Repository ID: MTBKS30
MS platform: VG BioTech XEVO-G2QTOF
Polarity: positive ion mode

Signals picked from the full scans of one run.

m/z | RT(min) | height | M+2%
139.039 | 2.17 | 8.7e2 | -
426.021 | 2.17 | 5.1e2 | -
313.095 | 2.17 | 5.5e2 | -
474.108 | 2.17 | 5.3e2 | -
373.115 | 2.18 | 5.7e2 | -
157.049 | 2.18 | 5.6e2 | -
235.113 | 2.18 | 5.3e2 | -
259.130 | 2.18 | 1.3e3 | -
322.209 | 2.19 | 4.5e2 | -
279.109 | 2.19 | 7.0e2 | -
373.117 | 2.20 | 5.0e2 | -
115.086 | 2.20 | 6.6e2 | -
400.146 | 2.20 | 1.2e3 | -
556.208 | 2.21 | 6.4e2 | -
370.145 | 2.21 | 8.1e2 | -
251.424 | 2.21 | 7.9e2 | -
178.050 | 2.21 | 1.0e3 | -
254.147 | 2.22 | 6.8e2 | -
254.149 | 2.22 | 6.1e2 | -
123.044 | 2.23 | 9.3e2 | -
427.210 | 2.23 | 5.7e2 | -
427.206 | 2.23 | 6.7e2 | -
322.212 | 2.23 | 1.2e3 | -
370.146 | 2.24 | 4.9e2 | -
138.055 | 2.24 | 8.5e2 | -
171.065 | 2.24 | 6.4e2 | -
413.189 | 2.24 | 6.1e2 | -
373.112 | 2.24 | 7.4e2 | -
167.070 | 2.24 | 5.1e2 | -
178.048 | 2.25 | 5.8e2 | -
322.209 | 2.25 | 6.2e2 | -
356.109 | 2.25 | 4.7e2 | -
279.105 | 2.25 | 5.6e2 | -
157.049 | 2.25 | 6.2e2 | -
337.093 | 2.25 | 5.9e2 | -
181.051 | 2.26 | 5.1e2 | -
605.236 | 2.26 | 1.6e3 | -
209.092 | 2.27 | 1.4e3 | -
279.101 | 2.27 | 4.8e2 | -
131.049 | 2.28 | 1.0e3 | -
138.091 | 2.28 | 6.5e2 | -
121.064 | 2.28 | 9.9e2 | -
427.205 | 2.28 | 7.1e2 | -
198.083 | 2.29 | 8.2e2 | -
135.569 | 2.29 | 6.2e2 | -
149.060 | 2.29 | 7.8e2 | -
362.146 | 2.29 | 5.7e2 | -
542.224 | 2.29 | 1.6e3 | -
130.966 | 2.30 | 5.7e2 | -
603.212 | 2.30 | 4.5e2 | -
198.084 | 2.30 | 1.1e3 | -
289.080 | 2.30 | 6.0e2 | -
237.088 | 2.30 | 5.4e2 | -
422.201 | 2.30 | 4.7e2 | -
137.059 | 2.30 | 6.8e2 | -
158.573 | 2.30 | 4.8e2 | -
165.054 | 2.31 | 1.1e3 | -
181.085 | 2.31 | 5.9e2 | -
245.094 | 2.31 | 5.6e2 | -
234.110 | 2.31 | 5.2e2 | -
190.142 | 2.31 | 5.7e2 | -
603.223 | 2.31 | 5.5e2 | -
249.121 | 2.31 | 8.7e2 | -
283.166 | 2.32 | 5.2e2 | -
382.188 | 2.32 | 5.6e2 | -
182.985 | 2.32 | 4.7e2 | -
188.038 | 2.32 | 1.4e3 | -
281.094 | 2.32 | 6.4e2 | -
603.221 | 2.33 | 8.3e2 | -
466.674 | 2.33 | 6.9e2 | -
322.213 | 2.33 | 5.0e2 | -
214.590 | 2.33 | 5.1e2 | -
186.957 | 2.33 | 4.8e2 | -
308.199 | 2.33 | 5.5e2 | -
210.113 | 2.33 | 1.1e3 | -
280.112 | 2.33 | 7.9e2 | -
410.139 | 2.33 | 7.2e2 | -
339.156 | 2.33 | 5.6e2 | -
227.103 | 2.33 | 8.1e2 | -
324.141 | 2.33 | 6.2e2 | -
410.143 | 2.33 | 5.3e2 | -
289.082 | 2.34 | 7.8e2 | -
429.165 | 2.34 | 7.1e2 | -
428.174 | 2.34 | 1.2e3 | -
286.096 | 2.34 | 5.2e2 | -
308.195 | 2.34 | 4.6e2 | -
145.060 | 2.34 | 9.4e2 | -
619.254 | 2.34 | 7.1e2 | -
115.090 | 2.34 | 5.7e2 | -
286.101 | 2.34 | 5.0e2 | -
195.066 | 2.34 | 4.9e2 | -
570.187 | 2.34 | 4.8e2 | -
221.091 | 2.34 | 1.0e3 | -
130.966 | 2.34 | 7.2e2 | -
554.192 | 2.34 | 7.0e2 | -
558.208 | 2.35 | 1.2e3 | -
205.572 | 2.35 | 7.6e2 | -
162.572 | 2.35 | 9.3e2 | -
554.198 | 2.35 | 8.9e2 | -
182.570 | 2.35 | 5.4e2 | -
271.092 | 2.35 | 5.3e2 | -
359.091 | 2.35 | 4.6e2 | -
214.588 | 2.35 | 1.3e3 | -
606.241 | 2.35 | 9.3e2 | -
305.064 | 2.35 | 1.5e3 | -
158.961 | 2.35 | 1.4e3 | -
355.156 | 2.35 | 8.4e2 | -
606.238 | 2.36 | 1.4e3 | -
281.097 | 2.36 | 8.9e2 | -
269.086 | 2.36 | 4.9e2 | -
182.081 | 2.36 | 5.3e2 | -
481.176 | 2.36 | 1.3e3 | -
289.080 | 2.36 | 6.5e2 | -
141.958 | 2.36 | 6.3e2 | -
307.116 | 2.36 | 4.9e2 | -
227.099 | 2.36 | 1.2e3 | -
483.208 | 2.36 | 9.0e2 | -
261.580 | 2.36 | 6.9e2 | -
321.147 | 2.36 | 5.2e2 | -
195.576 | 2.37 | 7.8e2 | -
280.108 | 2.37 | 7.4e2 | -
247.592 | 2.37 | 6.5e2 | -
221.094 | 2.37 | 8.8e2 | -
382.184 | 2.37 | 6.5e2 | -
603.232 | 2.38 | 5.2e2 | -
554.201 | 2.38 | 4.8e2 | -
281.093 | 2.38 | 5.1e2 | -
483.197 | 2.38 | 1.3e3 | -
158.118 | 2.38 | 5.9e2 | -
429.166 | 2.38 | 5.2e2 | -
619.248 | 2.38 | 1.0e3 | -
305.063 | 2.38 | 7.4e2 | -
385.114 | 2.39 | 8.4e2 | -
619.259 | 2.39 | 8.1e2 | -
554.193 | 2.39 | 5.6e2 | -
202.107 | 2.40 | 6.3e2 | -
322.215 | 2.40 | 1.3e3 | -
279.612 | 2.40 | 7.7e2 | -
139.039 | 2.40 | 9.6e2 | -
558.206 | 2.40 | 5.1e2 | -
279.602 | 2.40 | 8.4e2 | -
322.212 | 2.41 | 1.6e3 | -
606.250 | 2.42 | 6.0e2 | -
283.130 | 2.42 | 4.8e2 | -
115.086 | 2.42 | 8.9e2 | -
141.958 | 2.42 | 5.4e2 | -
222.128 | 2.42 | 4.6e2 | -
554.192 | 2.42 | 4.6e2 | -
267.135 | 2.42 | 8.3e2 | -
221.125 | 2.43 | 1.4e3 | -
265.118 | 2.43 | 1.0e3 | -
254.143 | 2.43 | 7.7e2 | -
204.102 | 2.43 | 5.5e2 | -
89.107 | 2.43 | 5.4e2 | -
202.107 | 2.43 | 5.3e2 | -
279.608 | 2.43 | 4.7e2 | -
557.222 | 2.43 | 4.7e2 | -
232.096 | 2.43 | 8.9e2 | -
557.213 | 2.44 | 6.3e2 | -
517.158 | 2.44 | 4.5e2 | -
267.135 | 2.44 | 5.2e2 | -
232.098 | 2.45 | 5.7e2 | -
279.108 | 2.45 | 1.4e3 | -
203.139 | 2.45 | 6.1e2 | -
355.150 | 2.45 | 7.2e2 | -
254.146 | 2.45 | 5.7e2 | -
308.195 | 2.45 | 4.6e2 | -
267.132 | 2.46 | 5.5e2 | -
277.597 | 2.46 | 5.9e2 | -
155.033 | 2.46 | 5.0e2 | -
355.144 | 2.46 | 4.6e2 | -
164.044 | 2.46 | 5.1e2 | -
182.080 | 2.46 | 4.8e2 | -
130.965 | 2.46 | 4.6e2 | -
577.299 | 2.47 | 8.1e2 | -
278.102 | 2.47 | 5.2e2 | -
193.071 | 2.47 | 6.8e2 | -
557.211 | 2.47 | 5.2e2 | -
660.159 | 2.47 | 7.9e2 | -
337.092 | 2.47 | 4.8e2 | -
577.290 | 2.48 | 4.5e2 | -
270.091 | 2.48 | 5.8e2 | -
427.157 | 2.48 | 5.1e2 | -
335.158 | 2.48 | 4.5e2 | -
355.102 | 2.49 | 1.4e3 | -
660.172 | 2.49 | 6.9e2 | -
607.232 | 2.49 | 6.0e2 | -
147.043 | 2.50 | 1.0e3 | -
658.153 | 2.50 | 6.1e2 | -
218.116 | 2.50 | 7.7e2 | -
158.961 | 2.52 | 1.4e3 | -
279.110 | 2.52 | 5.6e2 | -
249.075 | 2.52 | 4.5e2 | -
646.232 | 2.52 | 5.5e2 | -
110.019 | 2.52 | 4.6e2 | -
279.106 | 2.53 | 4.5e2 | -
128.950 | 2.53 | 4.6e2 | -
213.076 | 2.55 | 1.1e3 | -
105.069 | 2.56 | 6.1e2 | -
278.605 | 2.56 | 5.8e2 | -
155.070 | 2.56 | 5.0e2 | -
199.059 | 2.57 | 5.2e2 | -
387.151 | 2.57 | 5.7e2 | -
209.154 | 2.57 | 5.5e2 | -
135.101 | 2.57 | 9.6e2 | -
606.232 | 2.57 | 5.3e2 | -
177.054 | 2.58 | 6.0e2 | -
139.039 | 2.58 | 4.7e2 | -
517.132 | 2.58 | 7.6e2 | -
606.241 | 2.58 | 5.5e2 | -
137.060 | 2.58 | 1.1e3 | -
235.138 | 2.58 | 4.8e2 | -
709.195 | 2.58 | 8.4e2 | -
709.187 | 2.59 | 6.6e2 | -
278.605 | 2.59 | 5.0e2 | -
130.966 | 2.60 | 5.3e2 | -
168.066 | 2.60 | 4.8e2 | -
852.312 | 2.60 | 6.5e2 | -
207.099 | 2.60 | 4.6e2 | -
207.103 | 2.61 | 6.4e2 | -
273.060 | 2.63 | 6.1e2 | -
350.090 | 2.63 | 6.1e2 | -
499.134 | 2.63 | 5.5e2 | -
182.984 | 2.63 | 5.0e2 | -
711.208 | 2.63 | 1.2e3 | -
803.143 | 2.63 | 8.1e2 | -
224.126 | 2.64 | 8.5e2 | -
404.232 | 2.64 | 6.2e2 | -
242.142 | 2.64 | 6.3e2 | -
354.117 | 2.64 | 4.9e2 | -
747.161 | 2.64 | 4.8e2 | -
193.071 | 2.64 | 7.4e2 | -
454.171 | 2.64 | 6.6e2 | -
501.137 | 2.64 | 5.8e2 | -
707.198 | 2.64 | 7.3e2 | -
242.138 | 2.65 | 1.3e3 | -
224.131 | 2.65 | 7.2e2 | -
735.653 | 2.65 | 4.9e2 | -
708.181 | 2.65 | 7.4e2 | -
356.106 | 2.66 | 1.6e3 | -
736.153 | 2.66 | 8.5e2 | -
712.212 | 2.66 | 5.9e2 | -
747.149 | 2.66 | 5.8e2 | -
692.199 | 2.66 | 5.3e2 | -
1419.379 | 2.66 | 4.5e2 | -
341.065 | 2.66 | 1.3e3 | -
726.224 | 2.66 | 5.4e2 | -
337.090 | 2.66 | 4.5e2 | -
736.664 | 2.66 | 4.7e2 | -
736.651 | 2.66 | 6.2e2 | -
519.145 | 2.66 | 5.4e2 | -
142.085 | 2.66 | 4.9e2 | -
804.143 | 2.67 | 6.2e2 | -
500.124 | 2.67 | 5.9e2 | -
167.071 | 2.67 | 4.9e2 | -
706.158 | 2.67 | 4.7e2 | -
1415.349 | 2.67 | 6.8e2 | -
518.121 | 2.67 | 6.6e2 | -
500.130 | 2.67 | 5.5e2 | -
516.121 | 2.67 | 1.5e3 | -
205.121 | 2.67 | 8.5e2 | -
1416.369 | 2.67 | 4.7e2 | -
705.165 | 2.68 | 1.5e3 | -
971.330 | 2.68 | 1.1e3 | -
1415.366 | 2.68 | 6.3e2 | -
183.065 | 2.68 | 6.0e2 | -
693.349 | 2.68 | 4.9e2 | -
973.341 | 2.68 | 1.5e3 | -
972.321 | 2.68 | 5.0e2 | -
684.224 | 2.69 | 7.5e2 | -
145.029 | 2.69 | 4.6e2 | -
711.207 | 2.69 | 1.1e3 | -
249.133 | 2.69 | 6.3e2 | -
223.135 | 2.69 | 1.0e3 | -
619.250 | 2.69 | 9.6e2 | -
181.049 | 2.69 | 5.4e2 | -
236.147 | 2.70 | 7.5e2 | -
762.124 | 2.70 | 4.9e2 | -
449.194 | 2.71 | 1.3e3 | -
684.234 | 2.71 | 9.8e2 | -
808.132 | 2.71 | 5.0e2 | -
620.251 | 2.72 | 5.1e2 | -
178.055 | 2.72 | 4.7e2 | -
684.223 | 2.72 | 7.5e2 | -
727.207 | 2.72 | 4.8e2 | -
169.049 | 2.72 | 8.3e2 | -
402.577 | 2.72 | 6.6e2 | -
132.043 | 2.72 | 5.9e2 | -
804.142 | 2.72 | 4.5e2 | -
736.147 | 2.73 | 9.1e2 | -
693.195 | 2.73 | 7.1e2 | -
252.141 | 2.73 | 5.3e2 | -
449.199 | 2.74 | 1.1e3 | -
132.044 | 2.74 | 9.6e2 | -
339.156 | 2.74 | 5.5e2 | -
1471.322 | 2.74 | 5.0e2 | -
288.113 | 2.74 | 4.9e2 | -
762.124 | 2.74 | 8.5e2 | -
175.060 | 2.74 | 6.3e2 | -
803.134 | 2.74 | 1.2e3 | -
693.191 | 2.74 | 1.1e3 | -
1471.292 | 2.74 | 4.9e2 | -
718.130 | 2.74 | 4.6e2 | -
288.119 | 2.75 | 5.9e2 | -
1416.358 | 2.75 | 5.6e2 | -
708.196 | 2.75 | 1.3e3 | -
735.652 | 2.75 | 7.3e2 | -
289.113 | 2.75 | 1.4e3 | -
402.575 | 2.75 | 1.3e3 | -
736.659 | 2.75 | 1.1e3 | -
519.143 | 2.75 | 7.3e2 | -
716.107 | 2.75 | 5.2e2 | -
727.237 | 2.75 | 4.8e2 | -
402.577 | 2.75 | 1.5e3 | -
308.172 | 2.75 | 9.3e2 | -
808.115 | 2.75 | 1.6e3 | -
1418.365 | 2.75 | 1.1e3 | -
1470.307 | 2.75 | 7.4e2 | -
662.156 | 2.75 | 5.1e2 | -
736.157 | 2.75 | 1.6e3 | -
659.157 | 2.75 | 9.8e2 | -
1415.355 | 2.75 | 5.7e2 | -
913.707 | 2.75 | 5.7e2 | -
1089.739 | 2.76 | 7.0e2 | -
157.050 | 2.76 | 5.9e2 | -
712.206 | 2.76 | 5.1e2 | -
748.168 | 2.76 | 4.5e2 | -
499.123 | 2.76 | 1.1e3 | -
1116.196 | 2.76 | 7.6e2 | -
196.096 | 2.76 | 7.4e2 | -
346.133 | 2.76 | 5.2e2 | -
726.224 | 2.76 | 1.5e3 | -
747.155 | 2.76 | 1.4e3 | -
762.109 | 2.76 | 9.8e2 | -
274.064 | 2.76 | 6.0e2 | -
449.205 | 2.76 | 5.6e2 | -
727.213 | 2.76 | 1.1e3 | -
705.169 | 2.76 | 1.0e3 | -
403.077 | 2.76 | 5.3e2 | -
763.122 | 2.76 | 4.7e2 | -
662.178 | 2.76 | 1.1e3 | -
205.121 | 2.76 | 7.2e2 | -
139.039 | 2.76 | 5.7e2 | -
619.270 | 2.76 | 5.1e2 | -
718.111 | 2.76 | 4.8e2 | -
288.123 | 2.77 | 4.7e2 | -
449.187 | 2.77 | 4.5e2 | -
1415.379 | 2.77 | 8.1e2 | -
324.107 | 2.77 | 5.5e2 | -
735.644 | 2.77 | 7.3e2 | -
809.127 | 2.77 | 5.4e2 | -
181.087 | 2.77 | 4.6e2 | -
537.160 | 2.77 | 5.1e2 | -
1419.402 | 2.78 | 6.4e2 | -
1415.365 | 2.78 | 5.6e2 | -
242.175 | 2.78 | 7.4e2 | -
705.159 | 2.78 | 1.0e3 | -
914.307 | 2.78 | 1.2e3 | -
705.177 | 2.78 | 5.5e2 | -
579.216 | 2.79 | 8.5e2 | -
706.180 | 2.79 | 4.7e2 | -
146.059 | 2.79 | 6.9e2 | -
566.249 | 2.79 | 1.4e3 | -
808.096 | 2.79 | 5.1e2 | -
911.275 | 2.79 | 6.7e2 | -
911.261 | 2.79 | 7.8e2 | -
181.047 | 2.79 | 5.5e2 | -
159.092 | 2.79 | 4.6e2 | -
345.130 | 2.80 | 4.9e2 | -
499.131 | 2.80 | 7.5e2 | -
196.061 | 2.80 | 6.3e2 | -
567.256 | 2.80 | 5.1e2 | -
747.143 | 2.80 | 4.8e2 | -
443.224 | 2.80 | 5.3e2 | -
1417.367 | 2.81 | 7.7e2 | -
413.140 | 2.81 | 9.1e2 | -
499.123 | 2.81 | 5.9e2 | -
183.090 | 2.81 | 6.6e2 | -
488.240 | 2.82 | 7.3e2 | -
378.176 | 2.82 | 7.1e2 | -
708.206 | 2.82 | 5.8e2 | -
281.100 | 2.82 | 7.9e2 | -
443.231 | 2.82 | 6.9e2 | -
213.077 | 2.82 | 5.8e2 | -
727.224 | 2.83 | 5.1e2 | -
1418.406 | 2.83 | 1.1e3 | -
121.065 | 2.83 | 4.8e2 | -
454.173 | 2.83 | 1.2e3 | -
474.109 | 2.83 | 5.1e2 | -
158.960 | 2.83 | 5.0e2 | -
448.117 | 2.83 | 7.7e2 | -
1419.372 | 2.83 | 6.4e2 | -
341.083 | 2.83 | 5.8e2 | -
407.211 | 2.84 | 7.6e2 | -
137.059 | 2.84 | 6.0e2 | -
689.160 | 2.84 | 5.6e2 | -
337.094 | 2.84 | 5.1e2 | -
179.033 | 2.84 | 1.2e3 | -
1416.370 | 2.84 | 8.2e2 | -
454.166 | 2.84 | 8.1e2 | -
